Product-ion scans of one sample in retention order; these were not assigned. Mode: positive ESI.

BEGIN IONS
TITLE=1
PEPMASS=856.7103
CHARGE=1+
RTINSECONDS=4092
184.0452 999
553.6003 16
554.5526 47
555.5248 42
579.6117 27
580.6331 80
581.6699 108
582.6073 17
583.5941 16
592.5659 29
673.8287 15
715.8320 14
769.6035 12
796.7493 33
797.6902 18
798.6708 11
837.8922 26
838.8831 42
839.8165 38
END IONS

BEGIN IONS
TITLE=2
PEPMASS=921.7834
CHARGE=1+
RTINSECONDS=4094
95.0854 32
97.1013 25
109.1012 28
111.1174 16
118.0507 13
119.9894 12
123.1165 25
125.9315 14
146.9818 223
147.0809 17
159.0802 17
184.0731 554
185.0772 50
222.1577 14
239.2403 16
247.2049 60
248.2065 18
291.2291 19
292.2349 18
349.6686 13
370.4035 64
409.1737 14
493.4546 15
551.5042 30
552.5095 67
552.6074 999
575.3368 17
637.4844 17
639.1428 87
641.1478 25
715.6638 30
716.6643 94
726.1749 14
737.6404 26
738.6444 180
862.6367 43
END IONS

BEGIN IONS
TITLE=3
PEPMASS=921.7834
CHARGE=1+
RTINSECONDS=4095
281.1938 25
370.4585 36
437.3864 77
438.5142 99
465.4938 114
466.5519 121
493.4895 179
494.5980 127
521.5107 119
522.5460 129
549.7006 25
550.8572 30
551.6508 132
552.6924 999
593.6027 44
619.6442 25
637.7230 31
639.0621 117
639.9426 41
641.3834 29
647.6368 258
648.6580 308
665.6060 45
736.9492 29
737.7667 79
738.8367 87
833.7875 30
836.7606 69
839.6079 39
861.7338 380
862.7404 582
863.6697 78
886.0124 44
903.0179 90
903.9107 299
904.9481 93
END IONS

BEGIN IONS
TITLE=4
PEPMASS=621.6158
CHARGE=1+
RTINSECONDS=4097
141.0906 76
155.0430 73
169.1214 77
183.0752 66
197.1866 61
211.1947 44
225.2151 126
239.1828 113
267.1689 68
297.3315 117
309.2432 130
323.3986 98
335.1854 52
337.3905 49
347.3693 179
351.3121 140
365.3363 223
379.4434 194
393.4471 46
425.4135 97
435.4409 202
453.4429 55
463.5025 149
481.5700 45
491.4599 68
509.2401 152
561.3793 89
562.5849 56
563.4302 85
565.1774 208
579.6545 116
585.5941 93
602.6814 179
603.6337 598
604.5994 175
621.6164 999
END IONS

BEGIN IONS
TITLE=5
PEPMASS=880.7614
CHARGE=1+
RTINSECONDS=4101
183.9404 154
467.3482 12
551.5589 15
553.5601 35
579.5165 458
581.5409 135
605.6083 999
607.5949 25
733.6727 13
739.6948 17
795.7186 11
819.9149 14
820.7191 146
821.6886 357
822.6652 15
837.6671 26
861.6962 14
862.8879 71
863.7589 110
END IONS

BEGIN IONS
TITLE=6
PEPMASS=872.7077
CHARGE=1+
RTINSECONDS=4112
183.9467 999
185.0047 24
321.2086 46
543.4890 89
544.4801 71
573.5301 73
577.6471 62
587.5605 20
589.5968 21
590.5472 35
599.6282 58
608.5652 32
615.6076 135
616.5587 67
617.5984 80
618.5667 45
643.5122 51
644.5431 71
645.5852 33
687.7047 216
731.7676 61
748.7916 30
771.5842 24
801.7631 28
810.9385 22
811.8986 22
812.7708 70
813.6777 115
814.7865 72
826.7733 21
829.8807 21
836.6594 21
837.9173 34
853.8643 73
854.9028 319
855.6953 95
END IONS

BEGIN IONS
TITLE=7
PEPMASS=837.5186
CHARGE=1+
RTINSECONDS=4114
277.3239 16
319.3575 18
340.0150 138
349.3425 13
375.4496 12
445.5033 590
462.2914 24
463.5161 999
777.6313 26
778.7061 103
819.0162 12
819.9637 45
820.6515 79
END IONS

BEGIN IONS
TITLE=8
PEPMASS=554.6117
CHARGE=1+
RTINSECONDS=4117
268.3006 27
269.3037 28
282.3162 34
283.3193 40
296.3319 760
297.3347 999
298.3382 116
300.3262 96
301.3297 113
324.3629 22
325.3664 33
535.6017 451
536.6044 113
554.6147 882
END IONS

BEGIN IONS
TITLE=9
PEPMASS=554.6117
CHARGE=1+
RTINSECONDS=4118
296.5106 253
297.4908 296
535.8375 999
END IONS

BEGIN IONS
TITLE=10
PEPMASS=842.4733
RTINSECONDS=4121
184.0139 41
203.1075 21
257.1466 19
269.1920 45
285.1933 24
287.2482 82
295.1990 38
311.3441 13
313.2736 106
339.3230 15
369.3034 37
392.2933 75
420.3659 32
451.5244 32
476.4297 34
495.4893 462
504.5410 14
521.5184 787
523.5007 32
541.6243 13
543.5232 70
547.5923 19
549.6063 21
569.5076 204
571.5304 81
575.5819 27
597.5588 363
599.6324 13
625.5826 349
782.5652 55
783.7274 33
784.8706 20
807.7576 60
823.8475 35
824.9980 130
825.7840 999
END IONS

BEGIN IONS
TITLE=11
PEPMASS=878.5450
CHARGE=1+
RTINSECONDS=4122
95.0852 17
97.1009 54
109.1008 17
111.1166 40
123.1166 12
124.9999 21
146.9818 387
184.0732 999
265.2524 17
274.9691 26
391.3924 15
604.5347 13
673.6481 315
695.6300 240
818.6095 12
819.6230 673
END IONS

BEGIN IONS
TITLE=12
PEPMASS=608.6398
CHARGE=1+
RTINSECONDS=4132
272.2408 49
282.3082 53
284.2853 512
285.2877 532
286.2469 88
300.3320 288
328.3950 93
340.3857 439
341.3900 735
342.3958 123
356.4260 300
370.4332 53
496.4060 59
547.7856 57
548.5895 81
550.6727 105
552.2761 753
572.3232 42
573.3818 51
590.6299 876
591.5923 999
592.2949 38
END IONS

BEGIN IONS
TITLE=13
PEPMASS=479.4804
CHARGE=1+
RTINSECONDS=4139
109.0337 15
111.0486 34
123.0593 14
125.0674 24
149.1605 19
163.1595 19
167.1791 19
181.1544 20
185.1661 14
191.2010 19
209.2027 19
227.1309 15
237.2946 22
251.2764 18
261.2599 14
269.2893 16
285.2294 23
297.3517 14
335.4160 18
363.3473 14
387.4363 53
389.3639 52
417.4750 15
418.7324 15
419.3513 45
420.3291 26
421.2748 62
423.4353 16
425.4973 999
426.4894 83
437.3113 14
443.4798 62
444.4577 15
460.4998 15
461.4688 247
462.4496 77
END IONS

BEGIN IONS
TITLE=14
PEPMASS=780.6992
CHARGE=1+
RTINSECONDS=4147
339.3987 18
353.3613 15
367.3554 22
381.3926 10
392.2929 15
395.4469 13
437.4856 17
465.5671 15
479.5597 33
481.5244 264
493.5327 55
495.5263 495
507.5294 458
509.5343 641
521.5580 447
523.5502 191
535.5549 999
537.5302 105
549.5483 203
563.5768 375
577.5622 99
591.6436 16
721.6890 35
745.7311 21
762.1864 12
763.0276 24
763.7633 149
END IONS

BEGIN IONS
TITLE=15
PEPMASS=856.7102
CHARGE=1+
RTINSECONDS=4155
183.9769 999
269.2567 17
287.2530 40
313.2132 24
509.5320 67
523.5349 119
535.5444 394
537.5750 61
547.5309 16
549.6428 19
557.4641 19
569.4927 11
571.4741 41
583.5204 80
585.6054 19
589.6937 28
592.6257 26
597.5795 54
599.5190 30
601.6716 14
603.6688 16
611.5661 100
625.6154 20
673.8005 12
715.8469 17
769.7004 19
771.6340 12
796.7630 54
797.7873 60
798.8175 46
813.7880 15
820.9331 17
821.8512 41
837.9086 39
839.0317 125
839.8176 385
END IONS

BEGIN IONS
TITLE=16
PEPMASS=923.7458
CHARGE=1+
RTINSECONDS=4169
293.2562 37
294.2856 34
295.2304 21
311.2679 42
312.1968 71
313.2423 46
340.4144 24
574.5908 25
575.5557 146
576.5436 586
577.5515 999
578.5754 533
602.6725 34
603.6955 21
622.5600 61
623.5804 104
624.5743 103
625.5853 37
626.6584 30
641.0049 24
648.7072 55
649.5941 69
650.5833 95
651.6242 114
652.6178 69
838.8678 86
863.6621 93
864.7645 66
865.7665 56
878.0024 22
879.2636 24
887.7418 33
888.8672 36
905.0532 61
905.9042 293
906.8157 643
END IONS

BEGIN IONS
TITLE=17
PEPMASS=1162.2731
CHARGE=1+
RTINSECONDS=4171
296.3314 17
297.3346 13
324.3624 14
325.3663 13
563.6324 24
564.6363 14
580.6389 449
581.6425 999
582.6454 659
583.6480 115
END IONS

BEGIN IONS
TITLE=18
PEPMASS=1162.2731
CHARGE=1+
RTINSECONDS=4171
563.7464 13
581.1387 893
581.8570 999
582.6259 571
583.6238 13
END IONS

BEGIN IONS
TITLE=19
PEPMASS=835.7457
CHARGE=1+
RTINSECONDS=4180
184.0960 70
475.5207 86
507.5061 79
523.5821 138
535.6933 80
536.6271 81
537.6456 105
538.5422 136
548.5640 92
549.6392 152
550.9352 100
551.7217 291
554.6547 74
555.5856 76
561.7017 69
562.6146 187
563.6414 237
564.6538 230
575.6858 76
576.7232 86
578.6490 126
579.6706 145
583.5909 77
590.7712 83
642.6435 76
650.6716 73
711.8040 156
748.6335 127
775.6733 140
776.7264 602
777.7230 152
779.7669 999
801.0071 71
817.1216 132
817.8741 541
818.8731 428
END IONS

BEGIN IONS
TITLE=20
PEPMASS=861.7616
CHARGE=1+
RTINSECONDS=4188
95.0859 15
124.9990 24
177.2064 13
184.0731 999
185.0767 280
186.0775 155
207.9972 12
272.8706 12
313.2532 26
412.8916 15
428.3946 14
546.4244 11
551.3467 12
644.0547 13
670.5870 11
753.8916 11
814.3364 14
END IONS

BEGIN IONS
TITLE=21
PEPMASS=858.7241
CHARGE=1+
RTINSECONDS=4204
184.0029 638
185.0111 16
203.1139 19
269.1689 41
287.2053 107
313.3621 14
535.5629 21
537.5533 999
549.5706 19
551.5542 22
557.6621 14
561.6031 47
563.6182 23
571.5118 74
573.6335 25
575.5854 15
577.5875 17
585.5395 103
587.6185 32
589.6790 16
591.5869 38
594.5323 18
599.5636 101
600.5482 16
601.5718 33
602.5593 21
603.5833 23
613.6157 70
627.6048 14
629.7319 13
799.7979 13
800.7927 14
823.8511 21
839.8331 38
840.9905 86
841.8047 347
END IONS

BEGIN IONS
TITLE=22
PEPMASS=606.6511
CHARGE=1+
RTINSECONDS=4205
587.8311 47
588.8079 999
589.7867 237
END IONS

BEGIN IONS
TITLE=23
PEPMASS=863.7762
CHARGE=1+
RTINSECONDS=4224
313.2079 387
525.4369 135
533.5893 383
550.6338 163
551.6104 746
552.5894 309
553.6226 371
554.5559 231
562.5999 270
563.5583 494
564.5819 512
565.5287 296
566.5051 237
569.6490 179
575.6430 110
576.6531 245
577.5497 355
578.5270 418
579.5267 170
581.5630 118
588.5621 248
589.5618 545
590.6033 544
591.7145 236
592.6166 148
604.5731 220
605.6949 182
606.6866 196
607.5792 267
617.7917 115
807.7783 126
827.6504 144
828.7950 191
844.9541 239
845.9722 964
846.8121 999
END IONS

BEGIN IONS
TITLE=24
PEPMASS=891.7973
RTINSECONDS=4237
340.2538 83
549.6039 435
551.5995 175
552.5814 175
553.6223 112
559.5688 113
560.5124 113
575.6643 355
577.5836 524
578.6274 114
579.6141 102
597.6968 128
599.6927 199
603.7017 163
607.5822 237
608.6165 116
609.5496 419
611.5981 123
613.6469 129
621.6305 305
623.6858 100
625.5789 92
635.6224 980
636.6539 177
637.6151 123
649.6436 187
663.7643 206
831.1161 106
831.8055 314
832.6978 98
833.4159 441
835.8641 99
855.8583 233
873.0960 389
873.9095 999
874.9052 342
END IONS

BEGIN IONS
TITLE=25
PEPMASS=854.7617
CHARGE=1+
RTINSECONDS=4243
509.5659 47
510.6633 86
546.6227 22
549.5958 29
550.7372 52
551.6675 48
552.7054 32
553.6932 21
569.5542 51
570.5687 91
571.6058 253
572.5646 541
573.5678 406
574.5792 221
575.5667 175
576.6022 101
577.5821 81
578.6556 38
579.6406 28
597.6016 335
598.6063 999
599.6115 790
600.6030 441
601.6259 303
602.6287 21
625.6913 47
626.6801 124
627.7269 96
795.8596 29
796.7759 222
797.8962 27
837.9016 105
838.8425 72
END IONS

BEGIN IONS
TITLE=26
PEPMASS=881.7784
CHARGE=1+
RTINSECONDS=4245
313.2634 35
551.6637 70
572.6779 34
573.6229 31
574.6589 37
575.6292 50
576.6322 74
577.6526 48
578.6575 53
579.6792 63
596.6425 64
597.6462 504
598.6208 999
599.6283 615
600.6238 572
601.6510 244
602.6660 82
603.6474 32
604.6915 36
623.6347 273
624.6299 753
625.6243 498
626.6317 246
627.6284 123
652.7412 45
821.8081 53
822.7770 275
823.8516 36
864.0169 73
END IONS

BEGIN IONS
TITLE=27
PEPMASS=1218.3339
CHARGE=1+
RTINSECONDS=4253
296.3315 122
297.3346 84
298.3382 18
300.3262 14
352.3939 108
353.3972 109
354.4007 28
356.3890 12
357.3923 10
590.6602 40
591.6635 87
592.6669 54
608.6713 461
609.6739 999
610.6771 641
611.6804 96
END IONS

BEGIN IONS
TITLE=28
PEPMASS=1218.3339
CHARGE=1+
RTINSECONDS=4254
591.8270 13
608.9952 595
609.8035 999
610.6121 404
611.6181 13
END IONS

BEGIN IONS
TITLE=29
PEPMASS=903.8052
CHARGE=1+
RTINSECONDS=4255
291.3463 11
314.3737 13
551.7608 25
552.7343 32
553.6153 44
554.6093 26
573.6313 12
576.7307 18
577.6920 92
578.6718 190
579.6670 178
580.6564 120
591.7200 12
599.6414 11
600.6818 29
601.6503 85
602.6451 173
603.6584 267
604.6659 280
605.6670 95
606.7051 80
607.7159 18
608.6909 12
619.8081 17
627.6505 21
628.6738 95
629.6721 234
630.6693 246
631.6823 32
632.7175 26
647.5983 40
843.7396 11
867.9134 14
868.9228 154
885.9111 157
886.9063 999
END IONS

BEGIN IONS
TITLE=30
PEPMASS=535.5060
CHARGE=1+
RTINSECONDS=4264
121.0498 195
123.0063 247
127.0723 197
135.0572 265
137.1383 152
141.0950 195
149.1009 191
151.1790 182
155.1805 158
163.1078 177
169.1614 136
177.1390 136
183.1695 110
191.2471 146
193.1812 117
205.2357 120
211.2200 112
219.2104 198
223.1812 195
225.2296 293
233.2037 114
237.1957 314
251.2611 114
263.2673 202
269.2527 148
279.3184 183
281.2049 830
289.3087 515
295.2980 237
299.2776 152
307.3332 840
313.2574 120
461.4743 346
475.4006 234
477.3961 192
517.4654 999
END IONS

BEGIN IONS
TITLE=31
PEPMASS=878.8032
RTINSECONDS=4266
95.0852 53
96.0885 13
97.1009 26
109.1009 41
110.1043 13
111.1167 15
121.1010 25
123.1166 25
135.1167 24
137.1324 13
149.1324 15
165.1636 10
184.0732 42
239.2369 34
240.2402 25
247.2414 18
248.2456 18
265.2523 92
266.2556 81
267.2592 18
313.2735 12
339.2893 15
340.2929 17
550.4896 19
551.4935 21
577.5182 277
578.5221 913
579.5250 999
580.5314 24
603.5345 105
604.5378 416
605.5404 555
606.5481 21
607.5586 13
632.5680 11
633.5727 15
END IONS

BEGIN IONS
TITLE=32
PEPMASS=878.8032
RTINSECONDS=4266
549.6859 15
550.6259 26
551.6965 16
576.9359 17
577.9147 429
578.7681 999
579.5981 608
603.6891 129
604.6777 436
605.6088 341
606.6111 15
632.6700 12
633.6835 11
860.9465 83
861.8583 171
END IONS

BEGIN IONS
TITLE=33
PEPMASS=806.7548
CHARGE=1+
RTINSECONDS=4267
94.9597 20
97.1013 33
121.1014 39
123.1163 26
142.1223 59
184.0731 999
185.0770 90
186.0783 26
217.1204 41
267.2674 210
268.2714 135
269.2729 30
301.3308 24
386.8163 22
423.1310 21
450.1003 19
460.8841 21
535.4717 79
554.8571 37
575.0066 25
710.9127 31
712.9114 27
716.1973 21
753.1204 23
END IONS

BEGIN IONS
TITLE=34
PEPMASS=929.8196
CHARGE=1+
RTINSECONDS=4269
288.2742 16
313.2706 22
314.2942 41
315.2725 23
316.3060 18
340.3763 15
341.4035 16
577.6482 20
578.6463 59
579.6520 120
580.6561 143
581.6642 159
582.6625 87
591.7219 17
601.6364 49
605.7003 52
606.6741 138
607.6946 209
608.6711 124
625.6920 21
626.6529 99
627.6395 196
628.6527 178
629.6611 97
630.7205 69
645.6352 72
653.7166 16
654.6953 101
655.7057 191
656.6937 171
673.6636 72
893.9444 19
894.9443 47
911.0850 32
911.9549 204
912.9214 999
END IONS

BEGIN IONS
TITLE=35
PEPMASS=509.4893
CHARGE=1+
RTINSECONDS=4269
95.0852 60
97.1010 38
109.1009 44
111.1166 31
123.1164 35
137.1325 13
193.1960 13
194.8565 10
211.2043 33
228.9012 11
229.2149 16
256.9478 50
269.2442 13
273.9760 244
274.9608 34
297.9759 48
300.3248 12
301.3300 13
315.0022 102
346.8654 12
348.8735 318
364.8710 19
366.8839 205
372.9127 11
390.9216 11
450.9779 999
END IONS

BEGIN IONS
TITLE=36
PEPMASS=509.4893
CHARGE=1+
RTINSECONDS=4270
99.1070 15
109.0973 14
113.1071 16
123.0583 20
127.0617 24
141.1424 19
155.0991 42
169.1057 24
197.2061 13
211.1631 25
225.2197 28
229.1054 10
253.2990 23
263.2893 33
269.2640 43
281.3390 66
315.0944 28
323.2849 10
421.3742 10
437.4536 22
449.2896 103
450.3180 34
451.0012 999
451.9689 140
452.9514 15
454.3598 71
455.5310 14
465.2185 16
473.1865 30
474.3304 13
477.5287 10
481.3625 11
491.1153 929
492.2016 214
END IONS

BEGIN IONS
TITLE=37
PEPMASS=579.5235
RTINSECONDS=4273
121.0872 63
123.0732 86
124.0556 33
125.0957 38
135.0641 137
136.0822 60
137.0903 107
138.1117 38
139.0700 33
149.0805 93
150.1203 50
151.1293 103
152.1067 51
163.1215 56
165.1503 89
166.1247 40
177.1146 30
179.1446 30
221.2096 67
222.2328 63
239.2401 596
240.2206 429
247.2628 248
248.2486 226
249.2418 36
265.2788 987
266.2533 999
267.2633 150
313.3017 147
314.2988 180
321.3043 174
322.2992 216
323.2950 37
504.5848 196
505.5637 33
522.6638 37
END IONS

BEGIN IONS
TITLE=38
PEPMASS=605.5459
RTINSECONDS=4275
93.0696 9
95.0853 103
96.0886 14
97.1009 62
98.1042 7
107.0853 12
109.1010 74
110.1044 10
111.1167 35
112.1200 6
121.1012 52
122.1046 12
123.1168 39
124.1198 6
125.1324 8
135.1169 53
136.1202 15
137.1324 21
139.1120 6
149.1325 30
150.1359 9
153.1274 7
163.1483 13
165.1638 15
177.1639 7
239.2372 6
247.2421 34
248.2454 16
249.2603 5
265.2527 96
266.2559 49
267.2700 21
293.2838 9
605.5460 999
END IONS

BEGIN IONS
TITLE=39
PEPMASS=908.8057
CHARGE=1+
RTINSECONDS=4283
563.7301 463
597.7059 33
598.7222 13
599.7076 32
600.7047 18
603.7344 78
604.8039 42
605.7200 11
609.7154 55
623.6989 65
625.6912 999
626.6438 427
627.6639 92
628.6855 18
635.6976 17
649.6855 21
651.6884 125
652.7135 22
653.7416 23
654.7242 11
890.9697 11
891.9490 207
892.9609 10
END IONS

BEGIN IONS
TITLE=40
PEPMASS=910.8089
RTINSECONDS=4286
287.2409 88
313.2968 85
314.3368 34
563.6860 266
564.6524 776
565.6636 612
579.7073 80
580.6496 91
598.7354 35
599.6484 53
600.6651 63
601.7004 64
602.7122 35
603.7007 44
604.7534 87
605.7405 100
606.7312 68
607.7341 38
610.7253 66
611.6500 102
624.7567 134
625.6302 459
626.6437 863
627.6826 999
628.6675 327
629.7857 141
630.6956 44
650.6762 35
651.6513 60
652.6836 206
653.6351 360
654.7553 106
798.9363 30
892.0523 78
893.0130 210
893.9353 680
END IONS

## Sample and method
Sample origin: Homo sapiens
Acquired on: LTQ Orbitrap Velos
This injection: method: lipidomics, positive mode; material: Calu-3 2B4 cells; treatment: MERS-CoV delta16 mutant infection; time: 12 hours
Project: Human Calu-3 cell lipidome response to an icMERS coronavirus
